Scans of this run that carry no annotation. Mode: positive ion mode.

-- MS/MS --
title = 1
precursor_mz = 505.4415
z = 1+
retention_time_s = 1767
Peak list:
Mz=239.1716 ab=2
Mz=240.1922 ab=1
Mz=281.1925 ab=31
Mz=351.3139 ab=5
Mz=393.2977 ab=100
Mz=393.9495 ab=3
Mz=433.3768 ab=1
Mz=447.4038 ab=1
Mz=487.4733 ab=11
Mz=488.3622 ab=7
Mz=490.4491 ab=1
Mz=496.9626 ab=3
Mz=505.4465 ab=16

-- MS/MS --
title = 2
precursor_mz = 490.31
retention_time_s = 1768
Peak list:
Mz=97.0642 ab=2
Mz=98.0590 ab=3
Mz=151.1482 ab=2
Mz=169.9908 ab=2
Mz=205.1575 ab=3
Mz=206.1620 ab=6
Mz=207.1643 ab=3
Mz=210.1389 ab=2
Mz=229.9168 ab=2
Mz=233.1548 ab=5
Mz=234.1560 ab=9
Mz=235.1592 ab=6
Mz=248.0780 ab=2
Mz=251.1649 ab=4
Mz=252.1670 ab=11
Mz=253.1690 ab=5
Mz=309.2774 ab=48
Mz=321.1234 ab=17
Mz=322.1263 ab=17
Mz=366.7650 ab=2
Mz=377.1864 ab=37
Mz=378.1893 ab=100
Mz=416.2072 ab=7
Mz=434.2514 ab=18
Mz=443.9200 ab=3

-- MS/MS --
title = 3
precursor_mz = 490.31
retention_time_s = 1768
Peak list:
Mz=273.2072 ab=1
Mz=309.3025 ab=7
Mz=329.2601 ab=1
Mz=347.2220 ab=1
Mz=351.4057 ab=2
Mz=377.2457 ab=2
Mz=378.2497 ab=7
Mz=433.2684 ab=12
Mz=434.2609 ab=69
Mz=455.3117 ab=4
Mz=471.6529 ab=3
Mz=472.4754 ab=30
Mz=473.3657 ab=100

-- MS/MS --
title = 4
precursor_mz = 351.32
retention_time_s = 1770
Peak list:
Mz=95.0894 ab=8
Mz=97.1126 ab=5
Mz=109.1051 ab=15
Mz=123.1662 ab=13
Mz=137.0641 ab=10
Mz=139.0924 ab=4
Mz=141.0933 ab=4
Mz=151.1244 ab=12
Mz=155.1698 ab=5
Mz=161.1896 ab=3
Mz=163.1949 ab=4
Mz=165.1574 ab=15
Mz=169.1669 ab=3
Mz=179.1096 ab=8
Mz=183.1976 ab=5
Mz=189.2199 ab=5
Mz=191.1940 ab=5
Mz=193.2262 ab=7
Mz=211.1594 ab=3
Mz=221.2323 ab=3
Mz=239.2950 ab=9
Mz=253.1787 ab=4
Mz=267.3326 ab=7
Mz=275.2433 ab=12
Mz=277.3307 ab=4
Mz=281.3019 ab=3
Mz=293.2612 ab=25
Mz=295.3039 ab=13
Mz=305.3412 ab=3
Mz=307.3128 ab=3
Mz=309.3589 ab=4
Mz=315.2705 ab=22
Mz=319.3616 ab=3
Mz=333.2828 ab=100
Mz=334.2434 ab=4
Mz=351.3183 ab=31

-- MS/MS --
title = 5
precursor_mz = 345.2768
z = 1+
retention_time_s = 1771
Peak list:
Mz=121.0278 ab=1
Mz=135.0801 ab=1
Mz=149.0592 ab=2
Mz=149.0959 ab=1
Mz=165.1632 ab=1
Mz=173.0954 ab=5
Mz=177.0903 ab=1
Mz=187.1112 ab=1
Mz=201.1267 ab=38
Mz=209.1529 ab=1
Mz=215.1425 ab=1
Mz=219.1372 ab=4
Mz=243.1734 ab=2
Mz=289.0978 ab=3
Mz=345.2774 ab=100

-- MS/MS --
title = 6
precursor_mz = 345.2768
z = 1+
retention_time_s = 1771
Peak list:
Mz=121.1594 ab=1
Mz=135.1562 ab=1
Mz=149.0838 ab=3
Mz=163.1882 ab=1
Mz=173.0461 ab=5
Mz=177.1770 ab=1
Mz=187.2039 ab=2
Mz=189.2415 ab=2
Mz=191.1769 ab=2
Mz=201.1145 ab=100
Mz=203.0470 ab=1
Mz=205.2397 ab=3
Mz=209.1637 ab=1
Mz=215.2246 ab=1
Mz=217.1537 ab=2
Mz=219.1476 ab=11
Mz=233.1538 ab=5
Mz=243.2146 ab=8
Mz=245.2311 ab=1
Mz=247.2706 ab=1
Mz=251.1793 ab=7
Mz=261.2131 ab=2
Mz=271.1755 ab=1
Mz=289.1482 ab=8
Mz=327.3100 ab=11

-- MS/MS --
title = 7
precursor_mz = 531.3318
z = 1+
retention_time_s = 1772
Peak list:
Mz=96.0421 ab=2
Mz=107.9162 ab=2
Mz=109.1004 ab=3
Mz=123.1160 ab=3
Mz=129.1593 ab=2
Mz=151.1500 ab=2
Mz=171.0609 ab=2
Mz=178.1201 ab=2
Mz=213.0311 ab=3
Mz=218.7581 ab=2
Mz=223.0881 ab=2
Mz=230.8880 ab=2
Mz=255.7721 ab=2
Mz=269.0932 ab=3
Mz=307.1096 ab=5
Mz=309.1605 ab=4
Mz=363.1647 ab=31
Mz=401.1917 ab=3
Mz=418.2222 ab=7
Mz=419.1950 ab=100
Mz=422.2697 ab=2
Mz=446.3584 ab=5
Mz=457.2525 ab=2
Mz=474.2862 ab=3
Mz=475.2546 ab=46
Mz=475.3121 ab=6
Mz=478.9931 ab=3
Mz=483.7174 ab=3
Mz=525.7272 ab=2

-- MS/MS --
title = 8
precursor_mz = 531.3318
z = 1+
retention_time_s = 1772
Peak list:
Mz=418.3042 ab=2
Mz=419.2784 ab=9
Mz=446.3894 ab=4
Mz=473.5344 ab=3
Mz=474.5195 ab=9
Mz=475.2906 ab=100
Mz=476.0603 ab=2
Mz=512.4090 ab=2
Mz=513.4653 ab=12
Mz=514.4006 ab=2

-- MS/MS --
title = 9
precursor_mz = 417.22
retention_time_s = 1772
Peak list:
Mz=109.1009 ab=1
Mz=132.1380 ab=2
Mz=263.0459 ab=6
Mz=305.0928 ab=22
Mz=307.1085 ab=4
Mz=319.1083 ab=11
Mz=361.1553 ab=100
Mz=363.1712 ab=8
Mz=375.1707 ab=5
Mz=417.2177 ab=98

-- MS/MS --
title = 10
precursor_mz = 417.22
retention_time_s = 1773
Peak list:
Mz=305.1328 ab=5
Mz=319.1134 ab=7
Mz=361.1898 ab=100
Mz=363.1698 ab=12
Mz=375.1964 ab=9
Mz=399.3465 ab=7
Mz=400.4014 ab=2

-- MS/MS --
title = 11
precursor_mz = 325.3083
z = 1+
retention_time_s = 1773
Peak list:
Mz=95.0849 ab=88
Mz=97.1006 ab=79
Mz=99.0799 ab=27
Mz=107.0849 ab=28
Mz=109.1007 ab=100
Mz=111.0793 ab=14
Mz=111.1165 ab=79
Mz=113.0955 ab=14
Mz=115.0753 ab=11
Mz=121.1006 ab=42
Mz=123.1163 ab=91
Mz=125.0954 ab=22
Mz=125.1322 ab=37
Mz=129.0903 ab=18
Mz=135.0800 ab=51
Mz=135.1165 ab=31
Mz=137.1317 ab=50
Mz=139.1112 ab=32
Mz=141.1268 ab=14
Mz=143.1060 ab=12
Mz=149.1317 ab=47
Mz=151.1474 ab=39
Mz=153.1267 ab=27
Mz=161.0954 ab=22
Mz=163.1475 ab=29
Mz=165.1631 ab=29
Mz=167.1422 ab=15
Mz=173.0952 ab=13
Mz=177.1629 ab=20
Mz=181.1597 ab=16
Mz=191.1782 ab=17
Mz=205.1945 ab=14
Mz=219.2095 ab=13
Mz=269.1888 ab=25
Mz=289.2876 ab=23
Mz=307.2980 ab=64

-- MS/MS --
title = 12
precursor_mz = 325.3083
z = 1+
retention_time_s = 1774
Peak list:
Mz=109.1470 ab=3
Mz=111.1302 ab=5
Mz=125.1654 ab=4
Mz=135.1691 ab=3
Mz=137.1288 ab=3
Mz=139.1353 ab=2
Mz=143.0361 ab=3
Mz=149.1623 ab=3
Mz=157.1347 ab=3
Mz=163.1753 ab=3
Mz=165.1988 ab=4
Mz=167.1505 ab=3
Mz=177.1983 ab=3
Mz=181.1978 ab=3
Mz=185.1650 ab=8
Mz=197.2502 ab=2
Mz=199.1831 ab=11
Mz=205.2424 ab=3
Mz=209.2040 ab=3
Mz=213.2042 ab=11
Mz=227.2164 ab=11
Mz=233.2747 ab=2
Mz=237.2368 ab=2
Mz=241.2983 ab=13
Mz=251.2981 ab=2
Mz=255.2550 ab=12
Mz=265.3074 ab=3
Mz=267.2430 ab=5
Mz=269.2260 ab=14
Mz=279.2141 ab=2
Mz=280.1856 ab=3
Mz=283.2001 ab=4
Mz=289.2963 ab=21
Mz=293.2745 ab=3
Mz=307.3114 ab=100
Mz=308.2226 ab=2

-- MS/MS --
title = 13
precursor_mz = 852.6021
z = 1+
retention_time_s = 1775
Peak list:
Mz=99.0435 ab=1
Mz=111.0436 ab=2
Mz=155.0698 ab=2
Mz=171.1375 ab=13
Mz=199.1688 ab=96
Mz=227.1999 ab=100
Mz=255.2312 ab=14

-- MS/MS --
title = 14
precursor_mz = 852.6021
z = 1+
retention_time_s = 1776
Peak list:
Mz=199.1103 ab=66
Mz=227.1503 ab=100
Mz=243.1855 ab=2
Mz=255.2016 ab=19
Mz=287.2373 ab=1
Mz=331.2402 ab=2
Mz=359.2185 ab=1
Mz=459.3907 ab=3
Mz=487.2114 ab=4
Mz=503.4054 ab=2
Mz=531.3352 ab=2
Mz=667.5815 ab=3
Mz=681.5442 ab=1
Mz=833.9611 ab=1
Mz=835.4609 ab=40

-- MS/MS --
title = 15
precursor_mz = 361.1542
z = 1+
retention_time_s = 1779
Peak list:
Mz=95.0471 ab=1
Mz=109.1282 ab=1
Mz=115.1204 ab=1
Mz=123.1069 ab=2
Mz=135.0651 ab=1
Mz=137.1360 ab=1
Mz=151.1539 ab=3
Mz=165.1724 ab=1
Mz=191.2382 ab=2
Mz=192.2397 ab=1
Mz=235.2650 ab=4
Mz=249.1682 ab=2
Mz=251.0653 ab=1
Mz=263.0550 ab=10
Mz=277.2551 ab=3
Mz=291.3271 ab=1
Mz=305.1302 ab=100
Mz=306.3743 ab=2
Mz=307.1364 ab=12
Mz=315.2494 ab=2
Mz=319.1842 ab=10
Mz=343.3814 ab=12

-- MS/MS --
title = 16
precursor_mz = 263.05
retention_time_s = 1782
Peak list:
Mz=113.1491 ab=3
Mz=128.1172 ab=1
Mz=135.1551 ab=9
Mz=136.1566 ab=2
Mz=141.1750 ab=4
Mz=149.1601 ab=12
Mz=152.0288 ab=1
Mz=153.1513 ab=1
Mz=163.1967 ab=9
Mz=167.2114 ab=2
Mz=171.2180 ab=3
Mz=175.2027 ab=5
Mz=178.2285 ab=2
Mz=179.1231 ab=17
Mz=189.2322 ab=11
Mz=191.1992 ab=3
Mz=193.1726 ab=13
Mz=207.2524 ab=12
Mz=215.1161 ab=1
Mz=219.2245 ab=5
Mz=220.2689 ab=3
Mz=221.2218 ab=7
Mz=245.2749 ab=100

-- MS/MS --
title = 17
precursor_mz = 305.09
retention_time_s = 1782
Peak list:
Mz=91.0537 ab=1
Mz=95.0848 ab=2
Mz=109.1007 ab=2
Mz=123.1165 ab=2
Mz=131.0851 ab=7
Mz=135.0798 ab=2
Mz=151.0747 ab=1
Mz=165.0695 ab=3
Mz=175.0148 ab=2
Mz=175.1114 ab=1
Mz=183.0799 ab=3
Mz=211.0510 ab=2
Mz=251.0459 ab=28
Mz=263.0457 ab=100
Mz=277.0617 ab=2
Mz=287.2729 ab=1
Mz=305.0927 ab=83

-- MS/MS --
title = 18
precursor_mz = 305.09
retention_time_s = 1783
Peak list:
Mz=81.0824 ab=3
Mz=95.1087 ab=5
Mz=99.1056 ab=4
Mz=133.1738 ab=3
Mz=135.1721 ab=9
Mz=137.1747 ab=14
Mz=147.1348 ab=2
Mz=149.1525 ab=6
Mz=153.1533 ab=2
Mz=161.1854 ab=2
Mz=163.1941 ab=8
Mz=175.1848 ab=20
Mz=177.2081 ab=5
Mz=179.1365 ab=55
Mz=181.1658 ab=6
Mz=183.0730 ab=3
Mz=191.1932 ab=9
Mz=203.1506 ab=10
Mz=205.1922 ab=3
Mz=211.2117 ab=2
Mz=215.1035 ab=1
Mz=220.2284 ab=2
Mz=221.2175 ab=14
Mz=229.2634 ab=2
Mz=231.2465 ab=8
Mz=235.2413 ab=7
Mz=247.3054 ab=10
Mz=249.2327 ab=11
Mz=251.0875 ab=40
Mz=261.1893 ab=5
Mz=263.0689 ab=71
Mz=269.3333 ab=4
Mz=270.0720 ab=1
Mz=277.2400 ab=8
Mz=287.2358 ab=100
Mz=288.2456 ab=2

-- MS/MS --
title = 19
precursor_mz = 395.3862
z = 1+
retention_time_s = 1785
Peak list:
Mz=95.0849 ab=43
Mz=97.1006 ab=59
Mz=99.0800 ab=2
Mz=107.0850 ab=4
Mz=109.1007 ab=100
Mz=111.1163 ab=64
Mz=121.1008 ab=5
Mz=123.1164 ab=70
Mz=125.0955 ab=3
Mz=125.1320 ab=28
Mz=127.1113 ab=19
Mz=135.1164 ab=9
Mz=137.1321 ab=46
Mz=139.1476 ab=6
Mz=141.1270 ab=2
Mz=149.1320 ab=24
Mz=151.1476 ab=68
Mz=153.1627 ab=3
Mz=163.1476 ab=8
Mz=165.1632 ab=23
Mz=167.1427 ab=4
Mz=177.1631 ab=10
Mz=179.1789 ab=11
Mz=191.1788 ab=24
Mz=193.1945 ab=13
Mz=205.1944 ab=5
Mz=207.2100 ab=5
Mz=219.2096 ab=3
Mz=221.2258 ab=3
Mz=233.2254 ab=11
Mz=235.2415 ab=4
Mz=249.2565 ab=2
Mz=339.2455 ab=4
Mz=359.3668 ab=5
Mz=377.3444 ab=3
Mz=395.3852 ab=11

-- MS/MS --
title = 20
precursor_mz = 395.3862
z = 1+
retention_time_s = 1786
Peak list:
Mz=95.1056 ab=41
Mz=97.0936 ab=34
Mz=109.0789 ab=88
Mz=111.1135 ab=38
Mz=123.1133 ab=71
Mz=125.1359 ab=43
Mz=127.0887 ab=16
Mz=137.1159 ab=49
Mz=139.1304 ab=21
Mz=149.1415 ab=14
Mz=151.1290 ab=98
Mz=153.1237 ab=13
Mz=165.1421 ab=63
Mz=177.1583 ab=10
Mz=179.1797 ab=38
Mz=191.1699 ab=38
Mz=193.1667 ab=71
Mz=205.1587 ab=9
Mz=207.2193 ab=21
Mz=219.2682 ab=7
Mz=221.1920 ab=14
Mz=233.2135 ab=41
Mz=235.2535 ab=31
Mz=249.2433 ab=9
Mz=251.1874 ab=8
Mz=253.1836 ab=7
Mz=275.2856 ab=18
Mz=289.2640 ab=8
Mz=293.2805 ab=7
Mz=317.3540 ab=11
Mz=333.3818 ab=11
Mz=335.3087 ab=12
Mz=339.2857 ab=23
Mz=351.3318 ab=19
Mz=359.3600 ab=71
Mz=377.3536 ab=100

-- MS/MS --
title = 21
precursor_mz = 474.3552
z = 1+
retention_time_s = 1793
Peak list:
Mz=325.3087 ab=2
Mz=331.2440 ab=1
Mz=332.2681 ab=2
Mz=418.2835 ab=4
Mz=419.2088 ab=15
Mz=456.7302 ab=2
Mz=457.6900 ab=17
Mz=458.2993 ab=100
Mz=459.0373 ab=2

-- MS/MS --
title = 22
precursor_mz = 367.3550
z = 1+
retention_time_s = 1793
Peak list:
Mz=95.0850 ab=49
Mz=97.1006 ab=55
Mz=99.0798 ab=13
Mz=107.0848 ab=10
Mz=109.1007 ab=79
Mz=111.1162 ab=55
Mz=113.0956 ab=8
Mz=114.0908 ab=14
Mz=121.1007 ab=21
Mz=123.1164 ab=100
Mz=125.1319 ab=22
Mz=127.1113 ab=10
Mz=135.1165 ab=18
Mz=137.1320 ab=46
Mz=139.1112 ab=8
Mz=141.1269 ab=14
Mz=149.1320 ab=28
Mz=151.1476 ab=43
Mz=154.1221 ab=12
Mz=163.1476 ab=23
Mz=165.1631 ab=29
Mz=169.1580 ab=10
Mz=171.1485 ab=29
Mz=177.1627 ab=15
Mz=191.1784 ab=21
Mz=193.1940 ab=8
Mz=205.1945 ab=17
Mz=209.1888 ab=8
Mz=225.2211 ab=12
Mz=293.2834 ab=9
Mz=307.2969 ab=8
Mz=322.3092 ab=27
Mz=339.2292 ab=9
Mz=349.2126 ab=9
Mz=349.3118 ab=14
Mz=349.3458 ab=25

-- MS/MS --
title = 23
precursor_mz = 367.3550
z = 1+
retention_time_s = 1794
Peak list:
Mz=95.1092 ab=4
Mz=97.0987 ab=4
Mz=99.1205 ab=2
Mz=123.1287 ab=10
Mz=151.1164 ab=10
Mz=163.0872 ab=3
Mz=165.1518 ab=7
Mz=179.2303 ab=4
Mz=183.1441 ab=2
Mz=193.1689 ab=4
Mz=205.1361 ab=3
Mz=207.1776 ab=5
Mz=221.2054 ab=2
Mz=223.2359 ab=2
Mz=225.1994 ab=2
Mz=237.2123 ab=2
Mz=239.2644 ab=2
Mz=241.2516 ab=2
Mz=251.2222 ab=3
Mz=255.2873 ab=2
Mz=265.2260 ab=3
Mz=267.2076 ab=2
Mz=283.3152 ab=2
Mz=293.2719 ab=4
Mz=297.2893 ab=2
Mz=307.2803 ab=4
Mz=309.3275 ab=3
Mz=311.2266 ab=6
Mz=321.2764 ab=2
Mz=325.4030 ab=2
Mz=331.3481 ab=18
Mz=337.2837 ab=2
Mz=339.2638 ab=3
Mz=340.3786 ab=3
Mz=349.3500 ab=100
Mz=350.4106 ab=2

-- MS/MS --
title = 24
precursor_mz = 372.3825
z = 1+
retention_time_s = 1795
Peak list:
Mz=165.1208 ab=3
Mz=204.2332 ab=3
Mz=218.1400 ab=3
Mz=233.1758 ab=3
Mz=242.1602 ab=3
Mz=245.2672 ab=3
Mz=246.1908 ab=5
Mz=253.2120 ab=5
Mz=270.3191 ab=5
Mz=288.1581 ab=4
Mz=296.3501 ab=81
Mz=297.3687 ab=11
Mz=300.3536 ab=45
Mz=312.3367 ab=4
Mz=316.2636 ab=9
Mz=326.3997 ab=4
Mz=336.4013 ab=26
Mz=337.4065 ab=7
Mz=354.3614 ab=100
Mz=355.3118 ab=45
Mz=356.2210 ab=7

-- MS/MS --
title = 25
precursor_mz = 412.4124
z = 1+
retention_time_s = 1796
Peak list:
Mz=123.1099 ab=2
Mz=138.1354 ab=1
Mz=165.1060 ab=2
Mz=245.2419 ab=2
Mz=249.2766 ab=2
Mz=261.2524 ab=2
Mz=267.2747 ab=3
Mz=268.2741 ab=1
Mz=269.3232 ab=1
Mz=290.2392 ab=1
Mz=298.2653 ab=2
Mz=299.2676 ab=2
Mz=301.2231 ab=4
Mz=310.3079 ab=1
Mz=311.3471 ab=1
Mz=315.3235 ab=1
Mz=338.3782 ab=2
Mz=339.3809 ab=2
Mz=343.3149 ab=3
Mz=352.3768 ab=7
Mz=353.4001 ab=2
Mz=354.4397 ab=1
Mz=355.2658 ab=5
Mz=356.2671 ab=27
Mz=357.2514 ab=8
Mz=366.3816 ab=3
Mz=367.4072 ab=3
Mz=370.4305 ab=2
Mz=371.4217 ab=2
Mz=376.4197 ab=3
Mz=377.3956 ab=4
Mz=381.4196 ab=1
Mz=382.4489 ab=2
Mz=385.3757 ab=3
Mz=394.4310 ab=53
Mz=395.3705 ab=100

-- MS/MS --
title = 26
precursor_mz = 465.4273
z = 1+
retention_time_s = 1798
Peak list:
Mz=95.0849 ab=36
Mz=97.1006 ab=30
Mz=107.0850 ab=6
Mz=109.1007 ab=74
Mz=111.0800 ab=21
Mz=111.1163 ab=26
Mz=121.1007 ab=14
Mz=123.1164 ab=52
Mz=125.0955 ab=5
Mz=125.1319 ab=12
Mz=127.1115 ab=9
Mz=135.1164 ab=11
Mz=137.0957 ab=15
Mz=137.1320 ab=29
Mz=139.1112 ab=16
Mz=140.1429 ab=24
Mz=149.1320 ab=17
Mz=151.1113 ab=4
Mz=151.1475 ab=47
Mz=153.1268 ab=5
Mz=163.1476 ab=21
Mz=165.1632 ab=13
Mz=167.1424 ab=5
Mz=177.1632 ab=15
Mz=179.1429 ab=7
Mz=179.1796 ab=6
Mz=181.1583 ab=5
Mz=191.1788 ab=17
Mz=193.1585 ab=4
Mz=193.1949 ab=6
Mz=205.1946 ab=11
Mz=233.2261 ab=4
Mz=305.2844 ab=5
Mz=363.2042 ab=4
Mz=429.4069 ab=17
Mz=447.4181 ab=100

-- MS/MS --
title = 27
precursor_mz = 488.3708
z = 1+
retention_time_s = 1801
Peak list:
Mz=107.0849 ab=4
Mz=109.1005 ab=6
Mz=121.1004 ab=5
Mz=123.0799 ab=5
Mz=123.1162 ab=4
Mz=135.0800 ab=14
Mz=135.1162 ab=6
Mz=137.0956 ab=4
Mz=139.0745 ab=6
Mz=149.0955 ab=16
Mz=149.1320 ab=9
Mz=153.0903 ab=5
Mz=153.1267 ab=4
Mz=163.0748 ab=7
Mz=163.1111 ab=5
Mz=163.1476 ab=13
Mz=165.1632 ab=8
Mz=167.0692 ab=4
Mz=173.1322 ab=4
Mz=177.0901 ab=10
Mz=177.1634 ab=4
Mz=181.0853 ab=7
Mz=187.1475 ab=10
Mz=191.1422 ab=17
Mz=195.1013 ab=5
Mz=195.1371 ab=15
Mz=205.1580 ab=48
Mz=207.1731 ab=4
Mz=209.1528 ab=23
Mz=215.1423 ab=12
Mz=219.0645 ab=5
Mz=233.1528 ab=100
Mz=251.1632 ab=95
Mz=345.2044 ab=14
Mz=453.3349 ab=7
Mz=471.3430 ab=5

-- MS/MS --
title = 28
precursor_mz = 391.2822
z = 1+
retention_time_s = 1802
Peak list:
Mz=95.0764 ab=1
Mz=113.0977 ab=28
Mz=123.1584 ab=2
Mz=141.1248 ab=5
Mz=149.0233 ab=100
Mz=151.1791 ab=1
Mz=163.1475 ab=1
Mz=165.1930 ab=1
Mz=167.0146 ab=18
Mz=191.1646 ab=2
Mz=205.2125 ab=2
Mz=223.2635 ab=1
Mz=233.0504 ab=9
Mz=247.1744 ab=2
Mz=249.2956 ab=2
Mz=251.2441 ab=3
Mz=261.0558 ab=14
Mz=264.1925 ab=2
Mz=265.2492 ab=2
Mz=275.1707 ab=1
Mz=279.1023 ab=87
Mz=289.1663 ab=6
Mz=293.2817 ab=3
Mz=307.2818 ab=3
Mz=317.3419 ab=1
Mz=321.2771 ab=2
Mz=333.3512 ab=4
Mz=335.2422 ab=4
Mz=345.3394 ab=1
Mz=347.3406 ab=2
Mz=355.2286 ab=2
Mz=372.3307 ab=1
Mz=373.3349 ab=18
Mz=374.2669 ab=1

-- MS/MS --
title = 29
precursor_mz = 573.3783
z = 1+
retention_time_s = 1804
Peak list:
Mz=286.3312 ab=34
Mz=287.3125 ab=35
Mz=288.2992 ab=3
Mz=290.3414 ab=2
Mz=313.2212 ab=1
Mz=319.2334 ab=2
Mz=323.2292 ab=1
Mz=367.1496 ab=1
Mz=385.3405 ab=1
Mz=420.4560 ab=1
Mz=435.3839 ab=2
Mz=443.3628 ab=3
Mz=459.7209 ab=2
Mz=461.3687 ab=9
Mz=462.4278 ab=2
Mz=475.2631 ab=3
Mz=476.2523 ab=2
Mz=485.4808 ab=2
Mz=489.3916 ab=2
Mz=497.5547 ab=3
Mz=499.2516 ab=3
Mz=513.2836 ab=3
Mz=514.4122 ab=3
Mz=515.3986 ab=12
Mz=516.4510 ab=3
Mz=517.3541 ab=9
Mz=527.4005 ab=4
Mz=529.5692 ab=2
Mz=531.4162 ab=4
Mz=537.4811 ab=3
Mz=541.3810 ab=2
Mz=554.4155 ab=9
Mz=555.4397 ab=100
Mz=556.4981 ab=7
Mz=564.2579 ab=5
Mz=565.2574 ab=3

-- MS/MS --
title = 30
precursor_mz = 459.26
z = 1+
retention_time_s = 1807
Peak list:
Mz=109.1007 ab=2
Mz=123.1163 ab=2
Mz=137.0458 ab=1
Mz=149.0587 ab=2
Mz=197.0358 ab=3
Mz=291.0770 ab=11
Mz=346.1635 ab=3
Mz=347.1395 ab=60
Mz=385.1876 ab=1
Mz=401.2230 ab=1
Mz=402.2259 ab=18
Mz=403.1984 ab=100
Mz=403.2390 ab=32
Mz=441.2522 ab=1
Mz=459.2596 ab=12

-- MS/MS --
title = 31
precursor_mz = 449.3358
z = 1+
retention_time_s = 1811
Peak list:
Mz=95.0445 ab=2
Mz=109.1128 ab=4
Mz=123.0946 ab=7
Mz=149.1569 ab=3
Mz=151.1992 ab=4
Mz=165.1340 ab=5
Mz=177.1698 ab=2
Mz=183.1559 ab=2
Mz=191.2409 ab=3
Mz=193.1957 ab=3
Mz=223.1482 ab=3
Mz=279.2113 ab=2
Mz=291.1752 ab=3
Mz=303.3447 ab=2
Mz=305.3647 ab=3
Mz=307.2866 ab=4
Mz=321.2932 ab=3
Mz=323.3615 ab=2
Mz=335.4016 ab=2
Mz=337.2346 ab=2
Mz=347.2524 ab=2
Mz=349.3969 ab=2
Mz=351.3947 ab=2
Mz=373.4604 ab=3
Mz=375.4360 ab=3
Mz=376.3774 ab=3
Mz=379.3408 ab=2
Mz=389.4537 ab=10
Mz=391.3596 ab=14
Mz=393.2308 ab=11
Mz=403.3803 ab=4
Mz=405.4048 ab=3
Mz=407.4302 ab=3
Mz=421.3457 ab=4
Mz=431.4007 ab=100
Mz=432.3468 ab=4

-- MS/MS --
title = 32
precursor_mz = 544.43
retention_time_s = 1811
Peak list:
Mz=123.1166 ab=11
Mz=140.1748 ab=7
Mz=174.9755 ab=6
Mz=187.2211 ab=6
Mz=201.0267 ab=6
Mz=223.7637 ab=6
Mz=227.0838 ab=14
Mz=227.1971 ab=9
Mz=372.3634 ab=11
Mz=390.1926 ab=12
Mz=390.3450 ab=10
Mz=390.3655 ab=10
Mz=397.1746 ab=7
Mz=401.2228 ab=14
Mz=407.9726 ab=7
Mz=410.8862 ab=6
Mz=414.1808 ab=7
Mz=431.2021 ab=12
Mz=431.3650 ab=16
Mz=432.2002 ab=36
Mz=457.2824 ab=11
Mz=488.2558 ab=19
Mz=488.3040 ab=47
Mz=521.5720 ab=7
Mz=526.3559 ab=6
Mz=526.4101 ab=7
Mz=544.4360 ab=100

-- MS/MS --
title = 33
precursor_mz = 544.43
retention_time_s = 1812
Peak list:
Mz=154.1472 ab=3
Mz=163.1760 ab=2
Mz=179.2298 ab=4
Mz=193.1454 ab=3
Mz=227.1664 ab=2
Mz=278.2680 ab=5
Mz=299.2076 ab=3
Mz=323.3105 ab=2
Mz=390.1079 ab=13
Mz=397.3197 ab=7
Mz=404.4947 ab=3
Mz=413.3466 ab=5
Mz=414.3312 ab=4
Mz=430.3159 ab=4
Mz=431.4037 ab=14
Mz=432.3964 ab=10
Mz=439.4535 ab=4
Mz=441.3061 ab=2
Mz=451.4558 ab=3
Mz=456.3418 ab=3
Mz=457.3535 ab=11
Mz=459.3347 ab=3
Mz=481.0453 ab=4
Mz=484.3100 ab=5
Mz=485.5562 ab=3
Mz=487.3746 ab=25
Mz=488.3042 ab=100
Mz=489.4881 ab=7
Mz=497.5124 ab=2
Mz=498.5877 ab=3
Mz=499.5584 ab=8
Mz=501.4096 ab=3
Mz=508.6707 ab=7
Mz=509.4340 ab=7
Mz=526.3842 ab=75
Mz=527.3662 ab=24

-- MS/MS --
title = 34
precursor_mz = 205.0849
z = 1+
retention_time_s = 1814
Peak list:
Mz=121.1277 ab=11
Mz=133.0046 ab=2
Mz=135.1408 ab=29
Mz=149.0348 ab=100
Mz=161.2093 ab=4
Mz=177.1960 ab=18
Mz=187.1871 ab=25

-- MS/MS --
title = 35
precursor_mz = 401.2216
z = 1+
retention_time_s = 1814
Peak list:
Mz=95.0849 ab=1
Mz=109.1005 ab=1
Mz=159.1162 ab=1
Mz=175.1114 ab=1
Mz=289.0976 ab=1
Mz=311.2935 ab=3
Mz=312.2959 ab=1
Mz=345.1602 ab=25
Mz=365.3192 ab=3
Mz=383.3292 ab=7
Mz=401.2223 ab=100

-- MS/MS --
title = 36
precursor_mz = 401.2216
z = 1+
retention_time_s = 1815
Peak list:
Mz=109.0762 ab=2
Mz=123.0843 ab=2
Mz=135.1583 ab=2
Mz=149.1073 ab=3
Mz=159.1830 ab=2
Mz=175.1469 ab=4
Mz=177.2071 ab=2
Mz=189.1615 ab=2
Mz=191.1095 ab=2
Mz=203.1770 ab=3
Mz=215.1389 ab=3
Mz=217.1246 ab=3
Mz=219.2568 ab=2
Mz=229.1304 ab=3
Mz=233.1785 ab=2
Mz=243.2144 ab=3
Mz=247.2365 ab=3
Mz=253.1871 ab=3
Mz=257.2428 ab=3
Mz=271.1612 ab=3
Mz=275.2124 ab=5
Mz=285.3407 ab=2
Mz=289.1079 ab=4
Mz=300.3261 ab=2
Mz=301.3719 ab=2
Mz=311.2805 ab=9
Mz=312.3375 ab=3
Mz=327.3619 ab=2
Mz=341.3838 ab=3
Mz=343.3720 ab=3
Mz=345.1800 ab=100
Mz=346.2182 ab=7
Mz=355.4411 ab=5
Mz=365.3315 ab=30
Mz=383.3598 ab=66
Mz=384.3645 ab=4

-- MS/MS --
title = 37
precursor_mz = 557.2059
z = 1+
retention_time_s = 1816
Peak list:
Mz=183.1624 ab=10
Mz=272.2939 ab=1
Mz=339.9961 ab=10
Mz=417.3178 ab=1
Mz=427.3620 ab=2
Mz=445.4499 ab=1
Mz=455.4267 ab=1
Mz=475.3976 ab=1
Mz=483.1015 ab=1
Mz=494.4640 ab=1
Mz=497.3386 ab=2
Mz=499.4573 ab=2
Mz=500.4071 ab=4
Mz=501.2957 ab=9
Mz=511.2780 ab=1
Mz=515.4090 ab=1
Mz=521.4143 ab=2
Mz=522.3466 ab=1
Mz=525.3888 ab=1
Mz=538.0269 ab=2
Mz=538.8508 ab=11
Mz=540.0289 ab=100
Mz=540.7463 ab=2
Mz=548.9635 ab=2

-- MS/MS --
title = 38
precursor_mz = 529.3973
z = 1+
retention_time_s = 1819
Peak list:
Mz=211.0512 ab=9
Mz=267.1136 ab=19
Mz=361.1553 ab=8
Mz=417.2175 ab=100
Mz=473.2800 ab=96

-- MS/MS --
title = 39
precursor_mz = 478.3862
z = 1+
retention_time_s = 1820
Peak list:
Mz=125.0471 ab=3
Mz=137.1593 ab=4
Mz=179.1304 ab=4
Mz=209.1745 ab=3
Mz=210.1081 ab=3
Mz=250.2048 ab=3
Mz=267.2356 ab=3
Mz=272.3322 ab=12
Mz=283.2183 ab=8
Mz=292.9970 ab=5
Mz=294.1541 ab=3
Mz=306.2970 ab=3
Mz=335.2571 ab=3
Mz=348.1551 ab=5
Mz=390.4226 ab=4
Mz=391.3182 ab=9
Mz=395.2515 ab=3
Mz=405.2797 ab=3
Mz=406.2906 ab=3
Mz=408.1334 ab=3
Mz=415.2818 ab=5
Mz=416.1844 ab=3
Mz=418.4586 ab=5
Mz=419.3939 ab=7
Mz=420.4893 ab=8
Mz=422.3940 ab=11
Mz=423.2809 ab=9
Mz=431.4326 ab=3
Mz=432.3296 ab=6
Mz=433.3332 ab=9
Mz=442.3808 ab=6
Mz=443.3188 ab=7
Mz=459.5279 ab=14
Mz=460.4615 ab=97
Mz=461.4373 ab=100
Mz=462.5268 ab=3

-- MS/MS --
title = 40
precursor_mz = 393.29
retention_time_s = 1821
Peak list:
Mz=71.0735 ab=10
Mz=97.1103 ab=3
Mz=109.0654 ab=16
Mz=113.1381 ab=20
Mz=114.1038 ab=15
Mz=115.1506 ab=4
Mz=123.0921 ab=9
Mz=137.1440 ab=8
Mz=149.0004 ab=44
Mz=150.0359 ab=43
Mz=151.0422 ab=38
Mz=165.1803 ab=7
Mz=167.1140 ab=9
Mz=168.0905 ab=9
Mz=169.1507 ab=7
Mz=179.1587 ab=4
Mz=191.1462 ab=6
Mz=193.2259 ab=5
Mz=207.2124 ab=3
Mz=249.2969 ab=4
Mz=253.2613 ab=3
Mz=261.1319 ab=4
Mz=262.1690 ab=5
Mz=263.2008 ab=10
Mz=267.2015 ab=4
Mz=279.1886 ab=10
Mz=280.1298 ab=35
Mz=281.1407 ab=61
Mz=291.2293 ab=4
Mz=295.2360 ab=4
Mz=335.3267 ab=38
Mz=337.2480 ab=7
Mz=349.2663 ab=3
Mz=357.3184 ab=17
Mz=375.3528 ab=100
Mz=376.2620 ab=85

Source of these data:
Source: Homo sapiens
MS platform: LTQ Orbitrap Velos
Material: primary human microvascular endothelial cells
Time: 12 h
Treatment: mock infection
Extract: MPLEx chloroform phase (lipids)
Method: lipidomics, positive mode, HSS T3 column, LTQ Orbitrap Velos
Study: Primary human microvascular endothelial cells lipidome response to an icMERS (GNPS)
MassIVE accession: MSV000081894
